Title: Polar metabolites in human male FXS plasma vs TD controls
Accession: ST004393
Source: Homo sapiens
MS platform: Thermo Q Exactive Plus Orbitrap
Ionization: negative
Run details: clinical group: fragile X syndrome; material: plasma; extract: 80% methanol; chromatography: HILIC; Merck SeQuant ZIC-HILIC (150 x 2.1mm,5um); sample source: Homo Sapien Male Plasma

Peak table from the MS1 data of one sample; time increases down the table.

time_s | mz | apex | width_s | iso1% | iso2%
475 | 127.039 | 1.6e5 | 36 | - | -
475 | 242.052 | 1.6e5 | 26 | - | -
475 | 157.086 | 1.0e5 | 37 | - | -
475 | 154.051 | 9.4e4 | 10 | - | -
476 | 496.179 | 6.9e4 | 11 | - | -
477 | 95.013 | 4.8e5 | 16 | - | -
477 | 229.083 | 4.1e5 | 13 | - | -
477 | 141.018 | 3.2e5 | 4 | - | -
477 | 174.954 | 2.4e5 | 23 | - | -
477 | 94.976 | 2.1e5 | 14 | - | -
477 | 152.046 | 1.9e5 | 9 | - | -
477 | 144.066 | 1.1e5 | 6 | - | -
477 | 182.056 | 1.1e5 | 16 | - | -
477 | 203.056 | 1.1e5 | 13 | - | -
477 | 233.078 | 1.0e5 | 17 | - | -
477 | 194.045 | 9.8e4 | 7 | - | -
477 | 372.151 | 7.5e4 | 21 | - | -
477 | 454.139 | 7.2e4 | 20 | - | -
477 | 221.067 | 6.7e4 | 13 | - | -
478 | 310.126 | 3.6e5 | 9 | - | -
478 | 116.927 | 2.4e5 | 36 | - | -
478 | 110.975 | 1.9e5 | 37 | - | -
478 | 417.188 | 1.8e5 | 25 | 33 | -
478 | 171.005 | 1.5e5 | 11 | - | -
478 | 110.043 | 1.5e5 | 21 | - | -
478 | 212.075 | 1.5e5 | 51 | - | -
478 | 280.979 | 1.4e5 | 18 | - | -
478 | 180.033 | 1.1e5 | 38 | - | -
478 | 94.949 | 9.0e4 | 14 | - | -
478 | 251.076 | 7.8e4 | 9 | - | -
478 | 310.115 | 4.7e5 | 9 | 13 | -
480 | 283.030 | 6.7e5 | 14 | - | -
480 | 169.097 | 5.5e5 | 21 | - | -
480 | 89.042 | 4.6e5 | 13 | - | -
480 | 359.120 | 4.2e5 | 17 | 16 | -
480 | 293.176 | 3.8e5 | 33 | 23 | -
480 | 96.984 | 2.9e5 | 58 | - | -
480 | 227.115 | 2.7e5 | 10 | - | -
480 | 298.989 | 2.4e5 | 21 | - | -
480 | 283.114 | 2.0e5 | 7 | 22 | -
480 | 349.162 | 1.9e5 | 13 | - | -
480 | 120.995 | 1.7e5 | 28 | - | -
480 | 178.072 | 1.3e5 | 13 | - | -
480 | 215.043 | 1.2e5 | 6 | - | -
480 | 463.094 | 1.1e5 | 13 | 18 | -
480 | 367.130 | 1.1e5 | 14 | - | -
480 | 146.024 | 1.0e5 | 11 | - | -
480 | 236.105 | 9.6e4 | 30 | - | -
480 | 269.088 | 9.6e4 | 10 | - | -
480 | 135.019 | 9.4e4 | 6 | - | -
480 | 417.155 | 8.5e4 | 13 | - | -
480 | 262.084 | 8.2e4 | 14 | - | -
480 | 89.036 | 7.7e4 | 16 | - | -
480 | 341.150 | 7.6e4 | 10 | - | -
480 | 97.180 | 7.4e4 | 7 | - | -
480 | 289.996 | 7.2e4 | 14 | - | -
480 | 358.957 | 6.8e4 | 14 | - | -
480 | 268.104 | 2.9e5 | 9 | - | -
481 | 112.050 | 9.0e5 | 14 | - | -
481 | 83.012 | 6.1e5 | 21 | - | -
481 | 133.051 | 5.6e5 | 10 | - | -
481 | 77.968 | 5.5e5 | 54 | - | -
481 | 202.073 | 4.2e5 | 30 | - | -
481 | 438.985 | 2.5e5 | 16 | 18 | 8
481 | 132.066 | 2.5e5 | 10 | - | -
481 | 92.046 | 1.6e5 | 11 | - | -
481 | 182.031 | 1.5e5 | 10 | - | -
481 | 146.054 | 1.2e5 | 6 | - | -
481 | 193.072 | 1.1e5 | 11 | - | -
481 | 199.061 | 9.6e4 | 6 | - | -
481 | 172.991 | 9.5e4 | 7 | - | -
481 | 176.046 | 9.2e4 | 6 | - | -
481 | 151.062 | 9.0e4 | 6 | - | -
481 | 188.093 | 8.5e4 | 14 | - | -
481 | 215.056 | 7.6e4 | 14 | - | -
481 | 250.093 | 7.4e4 | 7 | - | -
481 | 254.518 | 6.6e4 | 4 | - | -
481 | 473.240 | 6.6e4 | 23 | 34 | -
482 | 255.047 | 5.0e5 | 14 | 15 | 16
482 | 141.018 | 4.5e5 | 44 | - | -
482 | 401.076 | 4.4e5 | 14 | 16 | -
482 | 148.990 | 3.9e5 | 21 | 15 | -
482 | 72.992 | 3.6e5 | 30 | - | -
482 | 383.065 | 3.1e5 | 10 | 11 | -
482 | 221.012 | 2.6e5 | 17 | - | -
482 | 282.034 | 2.1e5 | 13 | - | -
482 | 126.027 | 1.3e5 | 44 | - | -
482 | 231.099 | 1.2e5 | 18 | - | -
482 | 444.087 | 1.1e5 | 14 | - | -
482 | 238.083 | 9.3e4 | 14 | - | -
482 | 185.111 | 8.3e4 | 24 | - | -
482 | 523.060 | 7.7e4 | 13 | 28 | -
484 | 73.028 | 5.4e5 | 46 | - | -
484 | 187.072 | 5.3e5 | 14 | - | -
484 | 360.011 | 4.3e5 | 14 | - | -
484 | 445.083 | 4.1e5 | 13 | 18 | -
484 | 118.979 | 4.1e5 | 23 | - | -
484 | 546.173 | 2.7e5 | 13 | - | -
484 | 193.090 | 1.6e5 | 30 | - | -
484 | 220.101 | 1.6e5 | 16 | - | -
484 | 136.990 | 7.2e4 | 13 | - | -
484 | 237.091 | 5.5e5 | 21 | - | -
484 | 490.978 | 6.9e4 | 17 | - | -
484 | 278.982 | 6.7e4 | 18 | - | -
485 | 97.028 | 6.5e5 | 44 | - | -
485 | 83.013 | 5.2e5 | 11 | - | -
485 | 99.007 | 3.1e5 | 47 | - | -
485 | 123.008 | 2.3e5 | 55 | - | -
485 | 145.116 | 1.6e5 | 13 | - | -
485 | 238.128 | 1.5e5 | 33 | - | -
485 | 144.037 | 1.3e5 | 26 | - | -
485 | 94.991 | 1.1e5 | 6 | - | -
485 | 78.973 | 1.1e5 | 7 | - | -
485 | 363.004 | 1.0e5 | 15 | - | -
485 | 170.081 | 8.3e4 | 14 | - | -
485 | 343.046 | 8.3e4 | 11 | - | -
485 | 117.054 | 6.8e4 | 6 | - | -
486 | 239.065 | 9.9e4 | 10 | - | -
486 | 322.114 | 8.2e4 | 10 | - | -
487 | 78.966 | 4.9e5 | 77 | - | -
487 | 167.043 | 4.7e5 | 17 | - | -
487 | 367.082 | 4.1e5 | 9 | 16 | -
487 | 133.051 | 3.8e5 | 7 | - | -
487 | 177.040 | 2.5e5 | 23 | - | -
487 | 346.056 | 1.4e5 | 13 | - | -
487 | 148.014 | 1.3e5 | 51 | - | -
487 | 86.032 | 1.1e5 | 20 | - | -
487 | 109.028 | 8.5e4 | 18 | - | -
487 | 457.168 | 7.8e4 | 11 | - | -
487 | 312.095 | 7.5e4 | 44 | - | -
487 | 403.103 | 2.4e5 | 10 | - | -
488 | 75.007 | 8.0e5 | 47 | - | -
488 | 166.017 | 3.8e5 | 11 | - | -
488 | 106.980 | 3.5e5 | 43 | - | -
488 | 102.027 | 1.9e5 | 27 | - | -
488 | 460.026 | 1.6e5 | 9 | - | -
488 | 378.994 | 1.4e5 | 17 | - | -
488 | 335.095 | 1.4e5 | 14 | - | -
488 | 108.011 | 1.4e5 | 11 | - | -
488 | 364.038 | 8.8e4 | 10 | - | -
488 | 166.050 | 8.6e4 | 10 | - | -
488 | 128.047 | 6.7e4 | 6 | - | -
488 | 382.048 | 5.8e5 | 10 | - | -
488 | 383.100 | 3.4e5 | 11 | 24 | 82
488 | 356.150 | 9.7e4 | 14 | - | -
490 | 165.018 | 7.1e5 | 16 | - | -
490 | 286.061 | 5.3e5 | 11 | 11 | 8
490 | 115.002 | 4.9e5 | 30 | - | -
490 | 170.045 | 4.8e5 | 16 | - | -
490 | 432.130 | 2.4e5 | 10 | - | -
490 | 140.071 | 1.7e5 | 41 | - | -
490 | 126.018 | 1.7e5 | 14 | - | -
490 | 81.952 | 1.1e5 | 10 | - | -
490 | 436.113 | 8.6e4 | 13 | - | -
491 | 121.028 | 5.2e5 | 20 | - | -
491 | 125.006 | 4.8e5 | 13 | - | -
491 | 304.071 | 4.5e5 | 10 | - | -
491 | 101.071 | 4.2e5 | 14 | - | -
491 | 128.053 | 4.0e5 | 14 | - | -
491 | 145.005 | 1.8e5 | 10 | - | -
491 | 481.165 | 1.3e5 | 10 | 18 | -
491 | 74.992 | 1.3e5 | 16 | - | -
491 | 103.998 | 1.3e5 | 31 | - | -
491 | 460.110 | 1.2e5 | 7 | 16 | -
491 | 139.039 | 8.8e4 | 18 | - | -
491 | 382.104 | 8.8e4 | 13 | - | -
491 | 290.089 | 2.4e5 | 14 | 13 | -
492 | 292.059 | 8.5e5 | 10 | 9 | -
492 | 82.028 | 8.4e5 | 16 | - | -
492 | 271.004 | 8.3e5 | 9 | - | -
492 | 93.033 | 6.3e5 | 69 | - | -
492 | 125.003 | 2.2e5 | 13 | - | -
492 | 151.050 | 1.9e5 | 48 | - | -
492 | 84.044 | 1.8e5 | 14 | - | -
492 | 320.027 | 1.4e5 | 14 | - | -
492 | 459.170 | 1.3e5 | 10 | - | -
492 | 311.110 | 1.3e5 | 7 | - | -
492 | 321.024 | 1.1e5 | 16 | - | -
492 | 273.000 | 8.6e4 | 7 | - | -
492 | 454.094 | 7.7e4 | 9 | - | -
492 | 187.108 | 7.5e4 | 9 | - | -
493 | 475.148 | 8.9e4 | 11 | - | -
494 | 148.051 | 8.7e5 | 6 | - | -
494 | 171.067 | 7.4e5 | 6 | - | -
494 | 133.051 | 7.3e5 | 6 | - | -
494 | 134.035 | 7.2e5 | 6 | - | -
494 | 122.035 | 7.2e5 | 6 | - | -
494 | 120.056 | 7.1e5 | 6 | - | -
494 | 92.024 | 6.8e5 | 6 | - | -
494 | 105.045 | 6.7e5 | 6 | - | -
494 | 159.067 | 6.6e5 | 6 | - | -
494 | 136.051 | 6.2e5 | 6 | - | -
494 | 297.973 | 6.1e5 | 12 | - | -
494 | 186.078 | 5.7e5 | 6 | - | -
494 | 172.062 | 4.4e5 | 6 | - | -
494 | 125.035 | 4.4e5 | 38 | - | -
494 | 113.034 | 4.2e5 | 7 | - | -
494 | 162.066 | 3.9e5 | 6 | - | -
494 | 187.062 | 3.7e5 | 6 | - | -
494 | 108.019 | 3.6e5 | 6 | - | -
